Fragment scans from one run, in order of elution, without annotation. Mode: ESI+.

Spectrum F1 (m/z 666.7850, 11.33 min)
666.780 100
505.335 18
409.265 16
311.296 15
664.440 14
132.986 13

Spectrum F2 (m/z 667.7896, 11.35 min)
667.789 100
447.295 1
496.326 1

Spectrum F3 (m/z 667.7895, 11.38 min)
667.790 100
496.834 1

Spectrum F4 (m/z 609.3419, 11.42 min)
609.343 100
607.325 56
607.526 20
129.986 9
218.929 5

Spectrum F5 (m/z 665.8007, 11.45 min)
495.269 100
551.330 74
607.392 54
496.269 44
552.337 31
439.206 30
663.456 27
608.399 18
409.259 14
440.205 12

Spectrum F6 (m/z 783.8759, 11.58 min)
783.876 100
764.531 21
782.193 15
764.186 14
226.949 11
764.861 9
216.918 7
781.195 7
135.000 6

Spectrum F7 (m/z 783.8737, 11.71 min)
783.873 100
226.950 6
781.194 5
90.975 5
764.528 3
764.188 3
687.140 3
129.988 3
686.804 3
525.355 3

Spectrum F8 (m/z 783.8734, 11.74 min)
783.874 100
781.190 6
226.950 6
158.962 4
686.819 3
687.131 3
129.984 2
218.917 2
782.185 2
216.926 2

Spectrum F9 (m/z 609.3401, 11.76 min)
609.343 100
607.325 53
606.314 2
90.975 2

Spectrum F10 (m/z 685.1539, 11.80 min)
226.953 100
218.923 34
564.380 33
129.987 28
683.437 25

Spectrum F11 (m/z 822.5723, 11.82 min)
822.572 100
226.952 15
216.923 12
158.964 10
272.970 5

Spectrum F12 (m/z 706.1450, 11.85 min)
706.150 100
687.131 41
686.804 41
687.468 19
226.951 18
265.962 16
200.950 7
129.989 7
158.963 6
687.793 6

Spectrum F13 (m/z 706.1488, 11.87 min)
706.149 100
687.139 30
686.799 23
226.950 16
158.961 13
90.976 12
216.920 10
687.468 9
265.961 7
200.952 5

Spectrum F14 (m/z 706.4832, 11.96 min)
706.485 100
226.950 4
158.963 4
129.986 3
90.976 3
687.144 3
216.921 2
687.470 2
200.953 2
365.142 2

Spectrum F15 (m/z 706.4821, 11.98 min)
706.484 100
226.949 4
158.964 1
80.946 1
216.922 1
687.142 1
90.976 1
686.811 1
82.945 1

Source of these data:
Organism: Homo sapiens
Mass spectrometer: maXis
Preparation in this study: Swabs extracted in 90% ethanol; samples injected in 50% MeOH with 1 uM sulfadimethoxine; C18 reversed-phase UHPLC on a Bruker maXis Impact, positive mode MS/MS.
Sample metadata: material: vaginal swab; treatment: before probiotic supplement; method: C18 RP-UHPLC, positive, Bruker maXis Impact; clinical group: pregnant
Title: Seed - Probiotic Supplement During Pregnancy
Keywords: vaginal swabs, rectal swabs, urine, probiotic, pregnant
